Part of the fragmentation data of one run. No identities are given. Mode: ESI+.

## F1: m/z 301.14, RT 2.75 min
171.002, 100.0%; 172.013, 11.9%; 189.059, 95.9%; 189.881, 6.5%

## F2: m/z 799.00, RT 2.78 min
398.364, 18.2%; 415.371, 20.9%; 472.893, 27.6%; 504.266, 23.3%; 552.763, 15.9%; 554.400, 20.6%; 578.393, 22.1%; 606.085, 47.8%; 643.590, 27.1%; 656.511, 20.4%;
664.826, 27.6%; 666.221, 34.6%; 690.472, 24.4%; 711.493, 21.2%; 712.952, 17.2%; 725.544, 15.5%; 741.758, 16.2%; 763.843, 17.3%; 767.593, 49.3%; 770.833, 15.8%;
780.208, 36.5%; 781.485, 100.0%

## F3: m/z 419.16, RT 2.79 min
126.983, 26.9%; 148.919, 100.0%; 166.952, 3.3%; 274.240, 14.5%; 274.969, 64.9%; 293.062, 30.7%

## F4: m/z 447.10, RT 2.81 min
140.916, 9.9%; 148.930, 100.0%; 166.932, 21.6%; 275.090, 4.1%; 302.866, 6.5%; 307.052, 25.3%

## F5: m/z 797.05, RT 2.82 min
283.334, 45.7%; 294.989, 30.1%; 298.171, 47.1%; 357.393, 33.6%; 441.309, 24.5%; 463.558, 37.5%; 488.468, 30.6%; 495.559, 100.0%; 496.292, 29.6%; 513.519, 39.0%;
519.392, 29.8%; 523.717, 36.4%; 560.724, 23.7%; 597.619, 36.4%; 601.404, 28.2%; 707.817, 47.9%; 725.876, 64.3%; 726.779, 38.7%; 740.689, 65.8%; 742.825, 36.6%;
769.401, 41.1%; 782.683, 23.1%

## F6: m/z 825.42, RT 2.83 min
417.469, 24.7%; 433.351, 20.9%; 443.439, 15.5%; 449.465, 13.2%; 463.680, 14.1%; 522.334, 19.5%; 523.464, 41.3%; 538.466, 26.0%; 550.702, 23.3%; 551.608, 100.0%;
552.550, 58.2%; 565.849, 40.0%; 579.641, 16.0%; 626.532, 14.0%; 639.330, 12.8%; 684.400, 16.4%; 689.574, 21.4%; 728.515, 21.1%; 765.666, 27.8%; 780.438, 22.0%;
808.837, 19.4%; 823.841, 84.8%

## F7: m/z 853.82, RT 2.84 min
431.301, 16.5%; 460.553, 18.1%; 463.464, 21.5%; 477.266, 20.3%; 524.534, 14.9%; 541.328, 100.0%; 542.234, 45.5%; 549.838, 16.7%; 551.395, 65.1%; 552.427, 21.0%;
556.319, 21.4%; 557.538, 45.1%; 579.574, 39.2%; 740.039, 16.2%; 749.645, 21.5%; 771.400, 18.2%; 817.417, 21.4%; 821.255, 18.6%; 822.104, 20.4%; 822.870, 44.2%;
823.980, 16.9%; 835.740, 24.5%

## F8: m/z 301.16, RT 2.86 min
170.949, 80.3%; 171.960, 4.0%; 188.986, 100.0%; 189.992, 14.5%

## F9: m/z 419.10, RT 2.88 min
127.036, 30.0%; 149.023, 100.0%; 167.000, 4.3%; 274.792, 81.2%; 293.051, 29.6%; 401.190, 7.6%

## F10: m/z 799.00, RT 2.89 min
255.317, 12.4%; 313.342, 12.4%; 371.369, 18.5%; 441.358, 13.1%; 481.663, 13.1%; 517.652, 13.3%; 521.549, 13.6%; 534.441, 10.5%; 539.221, 18.8%; 605.416, 20.8%;
607.666, 11.3%; 622.699, 21.6%; 639.557, 17.4%; 650.263, 21.8%; 669.091, 10.5%; 686.570, 21.8%; 713.587, 11.8%; 756.772, 13.1%; 763.515, 18.7%; 767.460, 13.0%;
780.683, 11.1%; 781.568, 100.0%

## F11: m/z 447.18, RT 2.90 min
141.026, 10.4%; 148.962, 100.0%; 166.961, 23.2%; 274.921, 4.3%; 288.860, 5.4%; 303.024, 5.7%; 307.022, 25.4%

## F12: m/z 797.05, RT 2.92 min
427.346, 30.7%; 467.424, 48.8%; 470.322, 33.5%; 471.436, 38.3%; 519.272, 31.7%; 524.467, 73.7%; 533.145, 32.5%; 543.434, 35.2%; 589.547, 83.3%; 621.495, 69.0%;
635.539, 50.1%; 643.699, 42.2%; 695.377, 57.6%; 701.211, 40.9%; 711.577, 42.8%; 713.741, 45.6%; 722.748, 37.4%; 741.675, 52.3%; 765.796, 39.5%; 777.653, 100.0%;
779.051, 33.7%; 779.725, 57.9%

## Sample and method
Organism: Pelagomonas sp.
Mass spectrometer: LTQ XL
Preparation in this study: Total lipid extracts of phytoplankton cultures analysed by LC-MS on an LTQ XL in positive ion mode.
Study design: Total lipid extracts of five marine eukaryotic phytoplankton cultures were profiled by intact polar lipid mass spectrometry in positive mode. The design compares lipid profiles across different phytoplankton species, with one Pelagomonas culture grown without iron.
Strain: CCMP1756
Method: LTQ XL, positive mode
Extract: total lipid extract
Medium: iron-free medium
Study: Eukaryotic marine phytoplankton cultures total lipid extracts positive mode
